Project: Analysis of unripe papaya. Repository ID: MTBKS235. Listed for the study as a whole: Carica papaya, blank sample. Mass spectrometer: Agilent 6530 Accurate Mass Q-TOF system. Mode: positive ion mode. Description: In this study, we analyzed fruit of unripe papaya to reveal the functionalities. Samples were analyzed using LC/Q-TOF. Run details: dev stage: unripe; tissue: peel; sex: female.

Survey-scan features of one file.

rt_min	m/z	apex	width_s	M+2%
12.50	114.982	1.9e3	65	-
12.50	204.984	1.7e3	14	-
12.51	156.969	1.3e3	2	-
12.54	186.964	1.4e3	4	-
12.55	154.967	1.5e3	25	-
12.58	191.954	2.5e3	59	-
12.58	237.977	1.3e3	4	-
12.59	182.982	2.9e3	20	-
12.60	159.969	1.5e3	22	-
12.63	237.979	1.6e3	11	-
12.63	131.930	1.9e3	16	-
12.63	139.969	1.2e3	2	-
12.66	99.968	1.4e3	16	-
12.67	150.047	1.2e3	4	-
12.67	204.981	1.4e3	2	-
12.68	217.956	1.2e3	10	-
12.68	130.925	1.5e3	8	-
12.68	131.931	1.5e3	1	-
12.68	694.140	1.3e3	14	-
12.68	189.965	1.9e3	7	-
12.68	139.965	1.2e3	2	-
12.69	204.983	1.5e3	6	-
12.71	176.029	1.6e3	5	-
12.76	199.999	2.0e3	43	-
12.76	139.967	1.5e3	5	-
12.76	142.962	1.7e3	33	-
12.76	111.984	1.4e3	24	-
12.76	189.964	1.3e3	3	-
12.77	131.930	1.5e3	13	-
12.77	112.958	1.4e3	9	-
12.80	172.972	1.2e3	2	-
12.82	189.962	1.5e3	2	-
12.82	237.979	1.2e3	5	-
12.83	182.982	2.9e3	4	-
12.83	249.993	3.1e3	1	-
12.89	237.980	1.2e3	1	-
12.90	99.926	1.5e3	10	-
12.90	112.957	1.4e3	8	-
12.91	116.053	2.1e3	12	-
12.91	139.964	1.2e3	2	-
12.93	189.969	1.5e3	4	-
12.94	182.982	2.7e3	10	-
12.95	217.956	1.3e3	25	-
12.95	139.967	1.3e3	2	-
12.98	140.954	3.0e3	53	-
12.98	189.965	1.5e3	4	-
12.99	189.969	1.4e3	4	-
13.00	111.984	1.5e3	49	-
13.00	222.954	1.2e3	2	-
13.02	142.964	1.4e3	4	-
13.02	139.964	1.3e3	3	-
13.02	182.980	2.3e3	10	-
13.03	140.953	2.6e3	3	-
13.03	204.985	1.2e3	2	-
13.05	121.138	1.9e3	20	-
13.08	204.983	1.5e3	3	-
13.09	100.933	1.5e3	16	-
13.10	150.046	1.5e3	4	-
13.10	237.978	1.5e3	18	-
13.10	143.959	1.3e3	9	-
13.10	176.025	1.2e3	4	-
13.10	233.985	1.3e3	11	-
13.11	142.961	1.8e3	8	-
13.11	959.964	1.6e3	20	-
13.11	130.925	1.5e3	35	-
13.12	189.964	1.4e3	3	-
13.12	98.970	1.2e3	2	-
13.13	182.983	2.8e3	6	-
13.13	114.982	1.7e3	23	-
13.14	172.970	1.2e3	6	-
13.15	140.954	2.9e3	21	-
13.17	139.965	1.4e3	2	-
13.19	186.963	1.3e3	3	-
13.19	176.029	1.4e3	6	-
13.20	204.985	1.3e3	13	-
13.21	154.967	1.5e3	5	-
13.23	126.965	1.3e3	13	-
13.24	182.981	2.6e3	8	-
13.24	189.966	1.4e3	12	-
13.28	249.995	2.6e3	28	-
13.30	109.944	1.3e3	36	-
13.31	186.958	1.4e3	4	-
13.32	176.929	3.1e3	2	-
13.33	186.962	1.4e3	9	-
13.34	172.974	1.3e3	5	-
13.36	117.934	1.4e3	13	-
13.36	172.970	1.2e3	2	-
13.38	116.055	1.2e3	3	-
13.39	182.982	2.3e3	27	-
13.41	112.957	1.2e3	13	-
13.42	154.967	1.2e3	7	-
13.44	142.962	1.8e3	26	-
13.44	114.982	1.4e3	6	-
13.44	112.958	1.2e3	5	-
13.45	191.954	1.9e3	23	-
13.45	172.972	1.3e3	4	-
13.46	99.928	1.7e3	2	-
13.47	130.968	1.9e3	3	-
13.48	176.028	1.2e3	10	-
13.48	199.999	1.6e3	8	-
13.48	117.935	1.7e3	6	-
13.49	131.930	1.5e3	22	-
13.51	130.966	2.1e3	19	-
13.52	186.963	1.3e3	1	-
13.52	959.958	1.2e3	2	-
13.53	114.982	1.6e3	3	-
13.53	112.958	1.3e3	8	-
13.54	109.945	1.2e3	12	-
13.56	99.925	1.3e3	12	-
13.56	131.934	1.2e3	2	-
13.59	200.000	1.3e3	11	-
13.61	159.968	1.4e3	2	-
13.61	186.965	1.3e3	2	-
13.63	172.971	1.3e3	10	-
13.65	959.965	1.4e3	20	-
13.65	139.964	1.2e3	5	-
13.65	370.235	1.6e3	4	-
13.66	158.001	2.8e3	27	-
13.68	114.981	1.4e3	9	-
13.73	142.961	1.3e3	3	-
13.73	143.960	1.3e3	9	-
13.74	124.962	1.2e3	12	-
13.75	182.980	1.9e3	2	-
13.75	186.961	1.5e3	28	-
13.77	122.053	2.7e3	20	-
13.79	142.962	1.4e3	10	-
13.79	694.144	1.2e3	3	-
13.80	182.982	2.1e3	7	-
13.83	249.997	1.3e3	6	-
13.83	109.944	1.3e3	14	-
13.83	124.962	1.2e3	6	-
13.84	199.999	1.4e3	36	-
13.84	121.139	1.6e3	20	-
13.87	112.958	1.4e3	12	-
13.89	139.967	1.3e3	4	-
13.90	113.963	2.1e3	106	-
13.91	159.966	1.3e3	5	-
13.92	182.979	1.9e3	5	-
13.94	172.974	1.3e3	5	-
13.95	130.966	2.5e3	45	-
13.96	77.501	1.4e3	3	-
13.99	117.935	1.6e3	28	-
13.99	99.925	1.5e3	12	-
14.00	124.962	1.3e3	6	-
14.01	131.930	1.5e3	24	-
14.01	694.139	1.2e3	10	-
14.02	142.962	1.3e3	5	-
14.03	249.994	1.4e3	11	-
14.05	182.981	2.1e3	7	-
14.06	122.053	2.8e3	20	-
14.08	959.965	1.5e3	20	-
14.09	98.971	1.2e3	4	-
14.09	99.967	1.2e3	2	-
14.09	176.929	1.6e3	11	-
14.10	232.978	2.0e3	11	-
14.13	77.500	1.2e3	2	-
14.13	109.944	1.3e3	27	-
14.14	384.248	2.8e3	8	-
14.14	186.961	1.6e3	8	-
14.17	113.963	1.9e3	19	-
14.17	142.963	1.5e3	13	-
14.17	124.962	1.3e3	21	-
14.17	182.981	2.2e3	13	-
14.18	99.926	1.4e3	19	-
14.19	694.137	1.3e3	4	-
14.21	959.964	1.5e3	20	-
14.24	186.958	1.3e3	2	-
14.25	111.984	1.6e3	91	-
14.29	232.980	1.8e3	18	-
14.29	114.981	1.4e3	6	-
14.30	139.965	1.2e3	4	-
14.31	99.924	1.4e3	4	-
14.32	186.959	1.4e3	3	-
14.32	209.139	1.4e3	7	-
14.34	172.975	1.2e3	2	-
14.38	114.091	2.8e3	8	-
14.38	139.963	1.2e3	1	-
14.39	112.957	1.6e3	13	-
14.39	117.091	1.6e3	5	-
14.39	131.930	1.4e3	27	-
14.40	157.966	2.4e3	117	-
14.40	296.169	1.2e3	4	-
14.43	176.930	1.4e3	10	-
14.47	419.247	2.0e3	9	-
14.49	182.981	1.9e3	21	-
14.51	112.957	1.4e3	18	-
14.51	199.999	1.3e3	11	-
14.52	136.063	1.2e3	2	-
14.54	959.965	1.6e3	17	-
14.55	136.061	2.1e3	5	-
14.58	232.981	1.4e3	3	-
14.58	419.246	1.3e3	4	-
14.61	154.966	1.8e3	2	-
14.61	332.134	2.0e3	6	-
14.62	143.960	1.2e3	2	-
14.63	232.977	1.4e3	1	-
14.64	142.962	1.3e3	1	-
14.66	301.125	1.2e3	3	-
14.67	117.091	2.0e3	7	-
14.68	296.170	2.2e3	5	-
14.68	59.050	1.9e3	19	-
14.68	147.042	1.5e3	10	-
14.68	232.978	1.2e3	2	-
14.69	113.963	1.8e3	55	-
14.69	580.294	1.4e3	4	-
14.70	87.925	1.8e3	27	-
14.71	124.962	1.2e3	29	-
14.72	182.979	2.3e3	4	-
14.72	172.973	1.2e3	12	-
14.73	130.965	1.6e3	3	-
14.74	186.959	1.3e3	11	-
14.78	209.091	1.2e3	5	-
14.83	142.962	1.4e3	14	-
14.86	186.957	1.5e3	9	-
14.88	232.979	1.2e3	8	-
14.88	172.975	1.2e3	6	-
14.89	109.945	1.2e3	24	-
14.89	256.190	2.9e3	5	-
14.89	112.958	1.6e3	21	-
14.90	99.926	1.5e3	35	-
14.93	420.249	2.5e3	6	-
14.93	251.665	1.6e3	4	-
14.93	959.964	1.2e3	20	-
14.95	77.502	1.2e3	3	-
14.97	218.101	2.0e3	6	-
14.99	135.100	1.4e3	2	-
15.00	182.984	2.1e3	3	-
15.01	131.930	1.3e3	25	-
15.01	130.969	1.3e3	2	-
15.03	231.170	2.3e3	5	-
15.04	182.980	1.8e3	11	-
15.04	98.012	1.2e3	2	-
15.05	231.168	1.9e3	2	-
15.05	186.961	1.2e3	2	-
15.06	135.100	1.8e3	2	-
15.13	109.943	1.3e3	9	-
15.14	186.958	1.5e3	19	-
15.15	117.935	1.8e3	33	-
15.19	100.931	1.3e3	4	-
15.20	182.981	1.7e3	11	-
15.22	385.233	1.8e3	4	-
15.24	114.981	1.2e3	7	-
15.25	135.102	2.0e3	13	-
15.25	121.138	1.4e3	2	-
15.27	157.965	1.7e3	20	-
15.30	412.282	1.8e3	1	-
15.31	273.169	1.4e3	3	-
15.31	109.944	1.3e3	15	-
15.32	155.154	1.4e3	4	-
15.32	140.955	2.6e3	2	-
15.34	140.953	3.0e3	91	-
15.34	412.280	2.9e3	4	-
15.34	182.981	1.7e3	9	-
15.34	186.960	1.3e3	1	-
15.36	96.960	2.0e3	2	-
15.37	121.139	1.5e3	6	-
15.37	360.165	1.2e3	4	-
15.38	163.074	1.4e3	3	-
15.41	152.071	1.5e3	5	-
15.41	374.228	1.2e3	3	-
15.42	422.105	2.1e3	4	-
15.44	121.139	1.5e3	3	-
15.44	131.930	1.2e3	21	-
15.48	182.980	1.8e3	15	-
15.49	130.967	1.7e3	12	-
15.50	172.972	1.2e3	7	-
15.54	186.960	1.4e3	6	-
15.55	156.967	1.2e3	2	-
15.59	312.165	1.4e3	4	-
15.59	130.967	1.8e3	20	-
15.61	116.976	1.4e3	17	-
15.62	186.962	1.3e3	3	-
15.64	186.956	1.3e3	4	-
15.66	177.054	1.3e3	5	-
15.68	113.963	1.8e3	30	-
15.68	112.957	1.5e3	12	-
15.68	154.966	1.3e3	17	-
15.68	142.960	1.4e3	5	-
15.72	124.962	1.2e3	27	-
15.73	504.243	3.0e3	9	-
15.74	186.957	1.4e3	5	-
15.74	172.974	1.2e3	1	-
15.76	99.926	1.4e3	16	-
15.80	272.186	1.5e3	6	-
15.80	959.962	1.2e3	13	-
15.83	186.957	1.4e3	5	-
15.83	667.296	1.3e3	5	-
15.85	312.165	1.3e3	4	-
15.85	182.979	1.8e3	1	-
15.86	77.502	1.7e3	6	-
15.88	122.054	2.8e3	20	-
15.88	223.154	1.5e3	4	-
15.88	117.935	1.4e3	22	-
15.88	959.962	1.2e3	5	-
15.88	391.159	1.9e3	5	-
15.92	103.955	1.2e3	5	-
15.94	504.243	3.1e3	6	-
15.95	182.980	1.7e3	15	-
15.95	186.958	1.3e3	19	-
15.96	959.965	1.2e3	1	-
15.97	124.962	1.2e3	2	-
15.98	87.926	1.9e3	3	-
15.98	182.978	1.4e3	1	-
15.98	150.046	1.3e3	10	-
15.99	344.133	2.9e3	5	-
15.99	113.965	1.5e3	7	-
16.00	420.258	1.9e3	4	-
16.01	182.981	1.6e3	3	-
16.01	59.050	1.3e3	42	-
16.03	124.964	1.3e3	2	-
16.03	112.957	1.3e3	15	-
16.05	121.139	1.9e3	6	-
16.08	113.964	1.8e3	15	-
16.10	131.930	1.6e3	51	-
16.12	121.138	1.7e3	12	-
16.13	175.976	2.4e3	26	-
16.16	130.967	1.6e3	9	-
16.16	109.944	1.3e3	49	-
16.19	182.978	1.5e3	7	-
16.21	154.966	1.2e3	9	-
16.22	99.926	1.2e3	3	-
16.22	124.963	1.2e3	16	-
16.22	223.153	2.2e3	6	-
16.22	130.967	1.5e3	24	-
16.23	193.143	1.3e3	6	-
16.26	238.178	2.1e3	6	-
16.27	238.182	2.1e3	2	-
16.28	246.178	2.8e3	5	-
16.30	182.977	1.8e3	5	-
16.30	150.045	1.4e3	17	-
16.31	186.958	1.3e3	2	-
16.32	99.926	1.4e3	18	-
16.33	121.139	1.5e3	1	-
16.34	103.955	1.2e3	4	-
16.39	288.145	1.8e3	4	-
16.39	186.960	1.3e3	4	-
16.41	388.251	1.4e3	6	-
16.42	116.976	1.2e3	6	-
16.43	140.953	2.9e3	29	-
16.45	182.982	1.3e3	1	-
16.50	124.963	1.5e3	14	-
16.50	420.185	3.0e3	5	-
16.51	147.042	1.6e3	6	-
16.51	446.201	1.4e3	4	-
16.55	372.201	3.1e3	5	-
16.57	245.183	1.3e3	3	-
16.58	142.960	1.3e3	2	-
16.58	98.963	1.3e3	2	-
16.59	245.186	1.3e3	3	-
16.59	182.981	1.6e3	5	-
16.59	186.958	1.2e3	11	-
16.60	319.207	3.0e3	5	-
16.65	122.053	2.8e3	20	-
16.67	150.045	1.4e3	16	-
16.67	111.984	1.9e3	16	-
16.68	175.976	2.6e3	38	-
16.68	113.963	1.8e3	33	-
16.68	109.944	1.4e3	17	-
16.70	193.143	2.7e3	24	-
16.72	694.138	1.2e3	5	-
16.73	182.978	1.6e3	11	-
16.73	147.043	1.6e3	6	-
16.77	59.050	1.6e3	19	-
16.77	131.930	1.4e3	30	-
16.79	112.958	1.2e3	3	-
16.79	256.191	1.6e3	7	-
16.80	432.277	1.6e3	4	-
16.80	182.980	1.2e3	1	-
16.81	460.250	1.2e3	2	-
16.83	182.979	1.8e3	12	-
16.83	328.711	2.0e3	2	-
16.86	328.713	1.2e3	3	-
16.87	121.138	1.6e3	13	-
16.87	103.956	1.2e3	45	-
16.88	130.966	1.7e3	6	-
16.89	77.501	1.4e3	5	-
16.89	125.964	1.2e3	3	-
16.95	124.962	1.3e3	30	-
16.96	186.958	1.2e3	4	-
16.97	177.055	1.3e3	6	-
16.98	150.045	1.3e3	17	-
16.99	445.181	3.0e3	5	-
16.99	194.082	1.3e3	2	-
17.01	245.186	1.8e3	3	-
17.02	130.967	1.5e3	34	-
17.02	99.926	1.6e3	12	-
17.04	117.935	1.3e3	31	-
17.06	182.980	1.7e3	2	-
17.11	182.980	1.8e3	7	-
17.13	111.984	1.4e3	16	-
17.15	77.501	1.2e3	3	-
17.17	131.106	1.6e3	4	-
17.18	310.187	2.2e3	4	-
17.19	388.205	1.6e3	6	-
17.19	406.072	2.1e3	5	-
17.19	780.200	1.3e3	6	-
17.20	811.137	2.6e3	5	-
17.20	665.078	1.4e3	4	-
17.21	230.102	2.4e3	4	-
17.22	449.107	1.4e3	4	-
